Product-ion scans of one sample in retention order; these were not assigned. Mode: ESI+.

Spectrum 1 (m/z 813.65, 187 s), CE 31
389.87;5 649.64;8 664.38;4 684.13;9 693.44;67 698.97;11 700.09;4 711.07;4 716.92;36 717.70;15
720.53;13 726.07;53 726.74;100 758.75;9 766.04;6 766.76;32 778.41;24 779.47;12 786.41;5 790.92;44
791.66;57

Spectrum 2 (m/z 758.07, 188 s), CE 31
377.34;17 460.10;13 478.19;29 542.17;12 559.13;42 560.28;22 563.94;100 577.21;27 600.79;23 606.45;20
630.22;19 648.35;20 674.85;56 703.80;25 707.47;100 708.18;69 712.74;66 713.56;15 742.07;13 744.00;19
744.61;25 745.37;15

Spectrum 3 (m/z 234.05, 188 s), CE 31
217.11;100

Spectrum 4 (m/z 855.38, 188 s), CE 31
607.17;20 608.21;17 625.05;18 644.70;78 681.50;28 689.23;16 706.48;16 724.30;15 736.51;13 755.23;21
755.90;23 788.77;27 792.75;14 793.41;100 794.84;13 795.58;15 830.86;19 836.50;40 837.36;15 839.81;23
840.59;28 841.86;17

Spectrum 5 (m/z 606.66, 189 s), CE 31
201.14;7 423.24;6 478.22;8 492.14;10 532.46;7 534.73;12 558.23;7 559.20;14 562.89;16 564.02;100
567.35;8 570.46;10 577.20;22 578.13;8 583.13;9 587.17;6 591.68;26 592.56;5 594.67;22 595.30;16
595.97;22 596.79;5

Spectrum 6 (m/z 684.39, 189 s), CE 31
483.94;12 511.47;6 595.27;4 606.10;6 607.21;7 625.13;5 644.80;100 651.97;4 656.48;9 669.75;18
674.03;17

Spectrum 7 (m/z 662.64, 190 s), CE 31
590.46;12 623.43;100 650.51;27

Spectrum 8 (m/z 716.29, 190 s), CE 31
512.03;27 520.78;67 556.35;36 559.19;31 561.64;61 570.34;100 571.01;60 592.15;23 596.38;29 597.12;27
602.06;45 605.96;80 610.26;50 634.91;71 651.17;49 663.44;51 664.34;21 669.81;72 670.58;89 699.90;25
702.20;89 704.13;21

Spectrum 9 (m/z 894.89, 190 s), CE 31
596.18;7 708.20;6 745.26;9 763.35;9 784.92;6 789.44;9 807.28;8 813.29;16 814.10;9 828.87;8
829.70;7 838.24;100 839.21;30 840.31;6 845.39;6 846.55;6 856.59;6 860.28;8 877.46;12 878.57;18
884.44;5 885.12;7

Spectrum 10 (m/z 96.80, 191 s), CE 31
55.07;31 67.22;5 69.13;100 79.07;42 80.30;8 82.17;7

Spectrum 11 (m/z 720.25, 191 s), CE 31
377.27;15 450.20;10 478.25;27 513.57;57 550.25;12 559.19;36 560.19;24 577.25;33 605.44;12 624.25;13
630.49;10 631.45;10 662.27;38 665.51;18 670.02;100 671.17;11 699.28;14 700.03;10 704.31;18 705.23;36
705.97;26 707.11;11

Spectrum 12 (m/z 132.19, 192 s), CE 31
86.11;100

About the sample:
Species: Rattus norvegicus
Instrument: Thermo Q Exactive Orbitrap
This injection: method: positive mode, reversed phase C18-PFP; material: brain tissue; chromatography: Reversed phase; ACE Excel 2 C18-PFP (100 x 2.1mm, 2um)
Title: Cocaine administration and withdrawal
Accession: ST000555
